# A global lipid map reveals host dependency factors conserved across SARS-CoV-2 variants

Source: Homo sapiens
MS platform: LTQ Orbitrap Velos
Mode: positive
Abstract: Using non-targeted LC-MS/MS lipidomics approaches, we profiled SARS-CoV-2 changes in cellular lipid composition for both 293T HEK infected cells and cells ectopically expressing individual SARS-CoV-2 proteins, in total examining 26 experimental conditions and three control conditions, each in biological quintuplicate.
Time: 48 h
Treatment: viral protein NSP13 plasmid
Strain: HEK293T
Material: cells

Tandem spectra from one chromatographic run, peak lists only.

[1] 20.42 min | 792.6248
184.0573  29; 605.7358  6; 606.5758  8; 607.6595  38; 651.5984  100; 732.5597  3; 733.6513  16; 734.6577  62; 749.6010  6; 774.7640  9

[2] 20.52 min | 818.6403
184.0362  100; 480.4033  4; 578.4155  15; 633.5372  6; 677.1040  4; 677.7661  9; 759.3745  3; 760.6162  56

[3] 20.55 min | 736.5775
184.0744  100; 185.0781  25; 186.0788  10

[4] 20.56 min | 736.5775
184.0244  100; 185.0637  26; 186.0664  12

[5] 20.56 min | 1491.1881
713.6752  3; 730.8812  11; 731.6984  62; 745.7868  4; 760.6522  100; 761.8312  2; 774.6590  11; 943.0853  22; 943.7502  100; 944.4205  3

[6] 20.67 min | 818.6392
184.0857  16; 633.6743  11; 677.7584  5; 760.6287  100

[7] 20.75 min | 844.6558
184.1398  19; 659.7122  81; 703.0944  2; 703.7654  6; 784.7560  4; 786.6503  100

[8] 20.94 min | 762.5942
184.0702  100; 185.0962  23; 186.1239  6; 480.4059  3; 506.3939  4; 718.6110  6; 719.7102  4

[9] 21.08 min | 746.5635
176.9931  51; 184.0742  100; 185.0776  8; 186.0801  3; 570.5491  16; 592.5305  13; 604.5408  5; 605.5450  34

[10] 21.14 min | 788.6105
184.0785  100; 185.0788  21; 186.1589  5; 506.4088  5; 745.7120  2

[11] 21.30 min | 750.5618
120.9665  2; 146.9825  3; 164.0092  3; 184.0741  100; 185.0778  21; 186.0786  8; 359.2585  2

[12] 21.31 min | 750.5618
184.0339  100; 185.0582  23; 186.0540  6; 387.3424  6; 392.3229  16; 625.5818  21; 626.6619  23; 663.4687  14; 706.5542  27; 707.5492  11

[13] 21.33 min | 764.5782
184.0677  3; 361.4423  5; 378.3220  100; 378.9418  3; 387.3679  53; 404.3436  13; 623.7113  3; 663.6032  4; 746.6970  15

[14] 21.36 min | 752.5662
184.1255  3; 363.3433  37; 364.3221  58; 389.3245  27; 390.3362  100; 611.6335  81; 665.6139  3; 693.6200  5; 709.6844  3; 734.6451  20

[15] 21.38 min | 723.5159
120.9667  27; 146.9827  52; 184.0745  58; 185.0781  31; 186.0786  32; 187.0819  19; 577.5229  18; 599.5028  47; 603.5370  93; 625.5194  100

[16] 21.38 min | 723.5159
184.0712  11; 185.1455  7; 186.0818  4; 598.8830  4; 599.5585  48; 603.5450  11; 625.5518  100; 663.4138  10; 664.4732  41; 706.5605  9

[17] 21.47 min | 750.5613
184.0515  100; 185.1254  19; 364.2625  8; 390.3033  10; 392.3701  16; 652.5928  10; 663.4178  16; 706.6870  8; 707.5959  26; 750.5577  13

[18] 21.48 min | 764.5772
184.0831  51; 185.1166  7; 359.3638  13; 378.3539  100; 387.2769  42; 404.3008  10; 406.3777  63; 639.7416  10; 640.7243  16; 746.6699  33

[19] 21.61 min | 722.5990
184.0741  100; 185.0777  27; 186.0785  10

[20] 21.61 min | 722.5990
184.0329  100; 185.0525  30; 186.0690  11

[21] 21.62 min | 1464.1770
720.6263  100; 734.6343  11; 743.8635  6; 744.6729  64; 758.6236  10; 903.7252  5; 927.6349  9; 1405.0940  5

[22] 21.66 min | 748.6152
184.0297  100; 185.0178  24; 186.0497  8; 386.2484  5; 483.2811  3; 607.5547  9; 625.5444  4; 705.4728  89

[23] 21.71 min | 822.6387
184.0437  100; 185.0330  10; 552.4662  3; 553.4171  7; 639.5792  19; 680.7229  3; 681.6290  3; 763.5298  93

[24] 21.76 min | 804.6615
120.9668  21; 146.9830  16; 164.0090  29; 184.0743  100; 185.0772  14; 186.0780  12; 415.3254  16; 641.5540  22; 663.5368  58; 745.5192  27

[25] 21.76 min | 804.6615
390.3479  39; 415.4289  23; 605.6550  52; 619.7367  73; 663.6188  93; 745.7278  100; 746.7591  34; 760.6552  13; 761.6680  88; 786.9313  18

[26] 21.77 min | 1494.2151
746.6678  74; 747.6843  100; 748.6793  52; 760.6825  12; 761.7044  16; 762.7112  7; 929.7020  7; 930.7662  9; 931.8274  4; 1435.3003  5

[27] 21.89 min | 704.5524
184.0737  15; 266.2855  8; 267.2875  14; 313.2781  7; 339.2907  58; 340.2938  100; 341.2968  69; 364.2656  7; 365.2664  13; 366.2713  10

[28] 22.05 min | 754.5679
361.3425  19; 362.3560  31; 363.3337  19; 392.3559  63; 393.3641  100; 394.3542  57; 613.7135  9; 695.5681  14; 735.8803  8; 736.6737  42

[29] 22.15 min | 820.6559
184.1183  32; 634.8148  5; 635.7150  25; 679.6810  24; 760.7119  21; 761.7993  40; 762.7458  100; 776.6754  5; 777.7167  4; 802.7166  6

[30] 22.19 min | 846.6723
184.0837  14; 578.4893  3; 661.7215  100; 705.7031  2; 788.7056  26

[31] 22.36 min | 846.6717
661.6793  100; 705.6737  19; 786.5878  6; 787.6323  3; 788.6755  18

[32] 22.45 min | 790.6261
125.0005  2; 167.9807  3; 184.0743  100; 185.0779  18; 186.0788  4; 441.2398  3; 506.2647  4; 747.4962  2

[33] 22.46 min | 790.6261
184.0520  100; 185.0278  20; 186.0278  5; 441.2787  8; 443.3621  3; 484.2897  2; 506.2681  22; 508.3301  5; 746.6152  2; 747.5549  10

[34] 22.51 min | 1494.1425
605.6525  26; 606.6876  100; 607.5831  60; 734.7712  30; 745.2965  5; 746.6482  61; 747.8478  35; 760.6336  36; 761.5231  21; 917.6017  6

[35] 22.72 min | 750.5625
120.9664  17; 146.9826  8; 164.0090  26; 184.0740  100; 185.0777  24; 186.0784  8; 587.5432  8; 609.5220  14; 626.5867  7; 707.5016  28

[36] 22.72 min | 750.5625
184.0342  39; 185.1035  5; 414.3703  5; 603.5695  4; 607.7036  3; 609.5760  16; 625.6154  15; 626.6042  22; 627.6186  4; 707.4708  100

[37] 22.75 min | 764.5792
120.9665  9; 164.0090  16; 184.0741  15; 250.2540  11; 262.2540  100; 280.2646  11; 586.5938  4; 601.5592  4; 623.5402  6; 721.5170  16

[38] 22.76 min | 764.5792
184.0341  7; 262.2503  59; 584.5732  86; 586.6500  14; 602.6161  29; 623.6656  7; 639.6816  4; 641.7063  5; 721.5206  100; 764.5891  4

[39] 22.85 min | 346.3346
81.0859  11; 95.0631  11; 96.1139  8; 97.0868  11; 121.1040  19; 135.0966  26; 253.3011  13; 254.2961  65; 271.3399  19; 272.3201  100

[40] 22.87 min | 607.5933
299.3017  14; 300.3279  28; 301.2978  15; 346.3943  10; 347.3553  22; 495.3531  16; 551.3638  100; 572.6257  65; 589.7349  8; 590.6613  60

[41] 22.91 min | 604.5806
299.3135  64; 344.7706  3; 345.3895  63; 347.4246  4; 568.5773  4; 569.7342  100; 574.7557  11; 586.6315  86; 587.6231  78

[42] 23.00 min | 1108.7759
604.7448  22; 758.7876  15; 770.8953  14; 808.0709  20; 946.7307  15; 1026.6892  19; 1050.1150  14; 1090.1611  23; 1091.0259  100; 1091.7391  25

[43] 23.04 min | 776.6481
184.0272  100; 185.0477  21; 186.0453  3; 414.3041  2; 635.6006  4; 653.4371  3; 732.7172  2; 733.5966  30

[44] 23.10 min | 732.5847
364.2756  71; 365.2831  100; 366.2719  47; 367.3142  22; 368.3461  41; 369.3401  24; 392.3104  10; 393.2852  18; 394.3098  11; 714.6107  46

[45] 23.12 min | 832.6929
164.0097  8; 167.9805  8; 184.0740  76; 415.3227  13; 464.8156  6; 657.4767  4; 691.5693  9; 737.1311  5; 774.5406  100; 789.5473  6

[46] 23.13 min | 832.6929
418.3986  11; 647.5285  42; 691.5624  27; 730.9510  17; 731.7125  39; 773.4232  20; 774.5765  100; 775.5328  8; 788.5679  10; 789.7081  16

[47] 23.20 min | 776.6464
167.9753  3; 184.0453  100; 185.0567  19; 186.0630  5; 652.6914  6; 732.5962  6; 733.5707  6

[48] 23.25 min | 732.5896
339.3359  4; 340.3514  6; 364.3491  4; 365.3083  5; 366.3545  3; 392.3213  12; 393.3465  21; 394.3434  12; 591.6122  100; 714.6729  7

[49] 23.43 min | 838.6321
146.9825  100; 467.2553  4; 633.5849  41; 652.6033  2; 653.6069  8; 654.6103  26; 655.5640  55; 778.6031  10; 779.5579  18; 838.6337  7

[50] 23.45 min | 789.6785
184.0777  100; 185.0771  22; 186.0985  6; 770.7842  9; 771.7513  13

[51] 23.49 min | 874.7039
689.6766  100; 733.6490  24; 814.7549  3; 815.6885  13; 874.7020  4

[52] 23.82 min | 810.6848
146.9823  100; 164.0087  39; 184.0741  54; 262.2535  31; 626.5876  67; 627.6019  85; 647.5983  33; 669.5825  31; 750.5804  31; 751.5803  63

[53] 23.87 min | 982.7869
658.9443  39; 698.5593  28; 700.8088  29; 824.8267  35; 897.9315  28; 900.6792  88; 914.7466  100; 923.9844  75; 924.9530  92; 964.8856  52

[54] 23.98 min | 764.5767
146.9825  39; 184.0744  3; 600.6098  5; 618.6218  2; 640.6035  100

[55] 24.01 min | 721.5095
146.9818  9; 184.0741  100; 185.0776  9; 196.8326  6; 246.9396  6; 333.7267  6; 337.7654  6; 437.2038  8; 653.6291  7; 715.2969  6

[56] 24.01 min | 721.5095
184.0347  100; 437.4196  16; 580.7185  12; 597.6367  22; 623.5474  41; 631.8738  9; 661.5623  13; 702.7573  30; 703.7231  31; 704.6488  9

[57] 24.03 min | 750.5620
184.0321  20; 364.3569  16; 609.6501  18; 626.7264  100; 651.7326  12; 663.6950  15; 692.5605  12; 707.5679  27; 732.0074  11; 732.8016  11

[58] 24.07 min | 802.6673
125.0004  2; 167.9806  3; 184.0743  100; 185.0778  7

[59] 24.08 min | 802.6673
184.0223  100; 185.0246  6; 759.5792  7; 760.6859  6

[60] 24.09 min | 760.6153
184.0518  35; 364.3387  17; 365.3285  23; 367.3754  20; 368.3579  34; 369.3698  18; 392.3569  72; 393.3396  100; 394.3324  51; 742.6846  42

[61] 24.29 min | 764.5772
495.2747  61; 496.3265  37; 623.6508  46; 640.7688  84; 643.6268  63; 644.7167  60; 665.6339  95; 666.6427  100; 745.6133  30; 746.6269  33

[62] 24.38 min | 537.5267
113.1224  12; 127.0768  16; 137.1241  7; 141.1048  23; 155.1477  23; 169.2114  22; 225.2219  36; 263.2656  33; 281.2025  100; 297.3099  34

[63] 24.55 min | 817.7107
184.0293  100; 185.0096  15; 186.0676  3; 798.1088  2; 798.7706  18; 799.7339  9

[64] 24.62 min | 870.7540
184.0289  22; 632.6329  16; 650.5509  7; 794.6899  100; 811.5894  7; 812.6805  34; 870.7578  8

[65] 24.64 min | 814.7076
184.0744  100; 185.0778  7; 264.2695  15; 265.2740  15; 266.2753  5; 283.2843  3; 439.7782  3; 530.6008  3; 552.8110  3; 719.9344  3

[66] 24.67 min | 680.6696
541.5828  16; 582.5970  19; 604.1349  41; 604.7911  56; 620.8303  19; 622.5765  88; 624.3267  19; 662.1656  17; 662.9128  72; 663.5889  100

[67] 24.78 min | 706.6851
103.8484  5; 161.0638  4; 184.0742  100; 208.8597  4; 324.0042  5; 410.4522  4; 446.0348  5; 541.3292  5; 568.3507  5; 580.3665  13

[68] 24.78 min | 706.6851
184.0962  100; 454.3530  13; 550.8627  11; 579.4637  32; 580.5106  65; 630.7076  39; 648.6058  48; 675.7844  17; 688.6831  36; 689.7625  22

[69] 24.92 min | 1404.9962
818.5198  51; 843.5243  59; 1027.1000  49; 1071.0494  44; 1124.7931  85; 1213.5692  45; 1221.1687  47; 1320.4836  100; 1338.8312  86; 1375.5536  57

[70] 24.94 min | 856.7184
184.0293  100; 592.5325  3; 714.7624  8; 715.7505  8; 769.6674  3; 796.7268  12; 797.6994  2; 813.6776  3; 814.6443  2; 856.7272  68

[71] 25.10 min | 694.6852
337.4073  7; 339.3646  65; 382.4487  37; 383.4111  22; 424.4760  7; 437.2031  9; 618.7913  10; 636.7062  31; 676.7121  100; 677.7786  17

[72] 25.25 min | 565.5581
113.0587  21; 127.0812  30; 155.1342  24; 169.1689  35; 183.2176  37; 197.1625  21; 239.1703  27; 291.3470  47; 297.2882  58; 309.3599  100

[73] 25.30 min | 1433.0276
590.5001  100; 825.6395  74; 832.5125  80; 839.6102  78; 840.7050  61; 844.6455  65; 853.7083  75; 874.7153  60; 886.5844  94; 898.4932  80

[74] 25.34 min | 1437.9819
95.0861  6; 176.9933  4; 256.9600  12; 265.2542  6; 274.9707  100; 561.4924  9; 575.5047  41; 589.5208  34; 603.5388  6; 863.4833  4

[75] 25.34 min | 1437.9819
561.4620  8; 575.4785  34; 589.4999  36; 603.6260  11; 835.4160  23; 837.4855  5; 849.4561  97; 863.4775  100; 875.4636  6; 877.4813  25

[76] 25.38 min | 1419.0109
547.6437  13; 825.6644  12; 843.5448  29; 844.6144  100; 853.6298  13; 854.7469  41; 871.7355  20; 872.6400  20; 1401.3137  58; 1419.0038  99

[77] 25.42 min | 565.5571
169.1875  13; 183.1833  13; 253.2342  23; 281.2832  60; 297.2541  30; 299.3356  19; 309.3119  100; 310.3259  12; 327.3232  23; 547.5856  24

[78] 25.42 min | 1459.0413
850.7677  100; 864.6133  94; 869.5496  65; 870.6558  91; 871.5345  86; 884.5006  90; 898.6266  93; 1204.7964  82; 1217.1444  88; 1441.1855  84

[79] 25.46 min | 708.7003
358.3531  14; 359.3387  10; 632.6689  100; 648.6848  8; 650.7173  38; 651.6655  7; 675.7098  9; 676.7092  14; 682.8165  7; 690.8786  19

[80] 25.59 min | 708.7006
406.2949  16; 580.8451  15; 648.7850  29; 650.6645  24; 663.6334  15; 673.7450  25; 676.7729  25; 690.7839  100; 691.6928  52; 701.2280  14

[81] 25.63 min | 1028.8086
504.4744  41; 522.4691  19; 746.7725  22; 764.6949  100; 844.9279  12; 845.8912  20; 968.8745  61; 969.8812  23; 999.0812  28; 1010.1700  15

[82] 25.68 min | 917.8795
268.3013  5; 338.3071  9; 367.3336  100; 368.3368  5; 605.6013  40; 606.6043  4; 618.5961  2; 917.8805  33

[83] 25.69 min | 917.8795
367.6634  99; 580.6628  2; 605.9510  100; 618.6614  3; 899.9101  17

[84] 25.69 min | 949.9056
132.0661  2; 268.3012  7; 338.3069  16; 399.3598  100; 605.6008  74; 949.9062  4

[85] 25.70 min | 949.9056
268.3303  8; 338.3676  3; 400.1177  43; 605.6074  100; 606.3069  72; 931.8539  4

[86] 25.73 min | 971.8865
634.8011  3; 841.0213  5; 896.1020  3; 940.0717  100; 941.0672  30; 954.1743  4

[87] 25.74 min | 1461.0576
576.6068  30; 853.4163  29; 854.5306  51; 867.6328  29; 868.5730  27; 871.7679  51; 872.6359  68; 885.6652  92; 886.5610  100; 900.7374  24

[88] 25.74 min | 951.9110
268.3004  8; 338.3065  14; 339.3097  16; 399.3598  83; 400.3630  100; 401.3659  36; 605.6004  22; 606.6036  73; 607.6069  74; 951.9138  8

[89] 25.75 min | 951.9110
269.3350  2; 399.4108  57; 400.4143  67; 401.3922  24; 605.6936  36; 606.7171  100; 607.6779  83; 933.8618  4

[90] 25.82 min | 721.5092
184.0152  71; 338.3917  19; 397.2853  62; 437.3027  27; 581.6974  17; 639.6687  20; 653.4004  29; 663.4221  22; 702.8392  100; 703.8102  88

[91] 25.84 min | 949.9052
132.0663  2; 146.9826  6; 268.3011  7; 338.3069  16; 399.3600  100; 605.6010  72; 744.6998  3; 766.6790  4; 949.9066  3

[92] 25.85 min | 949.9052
605.8580  100; 766.7786  3; 889.8518  2; 890.6990  15

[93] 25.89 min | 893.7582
341.3588  16; 342.4054  6; 605.6185  17; 606.6274  31; 607.6793  7; 625.6949  7; 811.7398  5; 833.7430  7; 834.7279  4; 893.7506  100

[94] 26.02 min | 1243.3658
621.2582  35; 622.2001  22; 802.7343  21; 903.7534  25; 904.5614  31; 922.2629  19; 922.9099  54; 1184.0886  21; 1225.0939  79; 1226.1365  100

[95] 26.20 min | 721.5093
184.0308  91; 397.3301  53; 437.2366  32; 581.0606  27; 595.3326  100; 660.7417  26; 661.6282  29; 663.5331  31; 702.7617  76; 703.6951  58

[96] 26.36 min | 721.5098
183.9984  100; 364.4110  36; 366.3937  48; 581.5266  45; 595.4492  34; 597.5441  25; 639.2995  39; 663.6311  31; 702.6927  42; 703.7034  69

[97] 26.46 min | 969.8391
624.4609  10; 648.5604  11; 675.5289  6; 685.6469  100; 887.8712  6; 909.8975  15; 911.2172  6; 911.9744  14; 950.9703  6; 952.5093  18

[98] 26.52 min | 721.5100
184.0202  100; 366.4503  38; 397.3384  46; 597.5411  41; 639.6108  26; 649.6069  22; 661.4976  26; 663.4296  56; 702.7975  80; 703.8379  51

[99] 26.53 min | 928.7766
478.4199  16; 627.6387  26; 643.6024  56; 644.6413  38; 645.6917  31; 671.7275  15; 672.6837  13; 690.7101  11; 910.8853  100; 911.9552  14

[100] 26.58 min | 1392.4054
871.0104  33; 871.7008  35; 1051.9814  28; 1209.8439  30; 1281.2731  35; 1304.5229  55; 1307.2737  33; 1369.2126  34; 1374.2379  100; 1375.1508  83

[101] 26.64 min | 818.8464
551.7037  100; 552.3071  49; 605.7139  12

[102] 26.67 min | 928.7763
617.6851  23; 627.6451  24; 643.6742  90; 644.6650  45; 645.6090  46; 646.6870  35; 664.6376  45; 868.8666  21; 910.9299  100; 911.9181  26

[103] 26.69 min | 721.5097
184.0529  27; 320.3959  19; 338.3505  25; 356.3847  20; 364.3602  20; 382.4612  27; 661.7239  30; 663.4576  27; 702.8766  90; 703.8352  100

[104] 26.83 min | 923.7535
187.2410  8; 222.1237  7; 321.2437  11; 324.0134  7; 379.1122  8; 595.4740  7; 600.9495  7; 877.0843  8; 890.9136  10; 923.7467  100

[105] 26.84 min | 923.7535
595.5444  88; 617.6016  14; 619.6474  13; 641.6035  40; 645.5553  21; 667.5544  39; 671.6899  40; 864.7394  100; 865.6139  20; 905.0541  13

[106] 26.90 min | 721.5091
184.0846  100; 365.3204  39; 437.3878  31; 465.4265  25; 595.4075  26; 653.3292  27; 661.3609  47; 663.5366  25; 702.7623  43; 703.7037  98

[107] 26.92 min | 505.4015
253.0323  55; 423.2008  13; 445.4389  16; 447.3826  21; 449.5340  14; 463.2812  19; 486.5955  26; 487.4735  100; 488.5083  28; 496.1861  18

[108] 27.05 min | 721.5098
184.1598  100; 366.3999  40; 397.2648  27; 465.5174  28; 581.6101  24; 639.5587  38; 661.8891  30; 663.5233  49; 702.9620  57; 703.7980  72

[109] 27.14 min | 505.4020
253.0830  36; 266.2791  14; 355.4371  13; 417.1154  15; 423.2596  30; 445.2843  34; 447.3717  25; 486.5289  24; 487.4550  100; 488.3291  31

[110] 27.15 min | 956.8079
478.4129  25; 657.6203  100; 658.5079  33; 671.6103  21; 674.6552  24; 700.5264  35; 718.6951  40; 896.8932  23; 910.7666  29; 938.9946  28

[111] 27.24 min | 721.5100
184.0754  100; 379.2545  20; 397.4355  34; 597.5801  44; 638.8418  27; 661.6530  57; 663.6195  47; 702.8377  67; 703.7670  63; 704.7385  41

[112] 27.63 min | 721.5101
184.1260  79; 397.3948  30; 465.3875  44; 639.0101  38; 660.8380  60; 661.8661  36; 663.6501  45; 679.8450  32; 702.9485  100; 703.9530  83

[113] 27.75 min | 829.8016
95.0860  8; 109.1017  5; 123.1175  3; 135.1176  2; 225.2226  12; 254.2876  2; 272.2980  9; 299.2598  3; 523.4750  40; 570.5505  100

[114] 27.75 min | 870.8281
551.6280  32; 569.5658  30; 599.7115  30; 614.8619  42; 627.6954  37; 641.8956  39; 786.9953  26; 800.2120  29; 812.8480  66; 853.0782  100

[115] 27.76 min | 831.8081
225.2225  6; 226.2260  6; 272.2978  6; 273.3018  5; 523.4741  13; 524.4778  36; 525.4810  32; 570.5500  23; 571.5533  87; 572.5563  100

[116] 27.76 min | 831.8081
523.5731  6; 524.5675  12; 525.5430  7; 570.6982  21; 571.7999  100; 572.6107  30; 813.8895  3; 814.8452  3

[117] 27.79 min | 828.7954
523.5561  31; 545.5405  37; 546.5504  12; 549.5528  11; 569.6325  100; 571.5457  87; 572.5294  32; 573.5388  19; 599.5568  53; 600.5356  23

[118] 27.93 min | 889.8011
575.6729  10; 576.6019  20; 589.6042  59; 590.5822  100; 592.6526  14; 602.6072  15; 603.5740  22; 604.5934  35; 618.6104  19; 872.8429  43
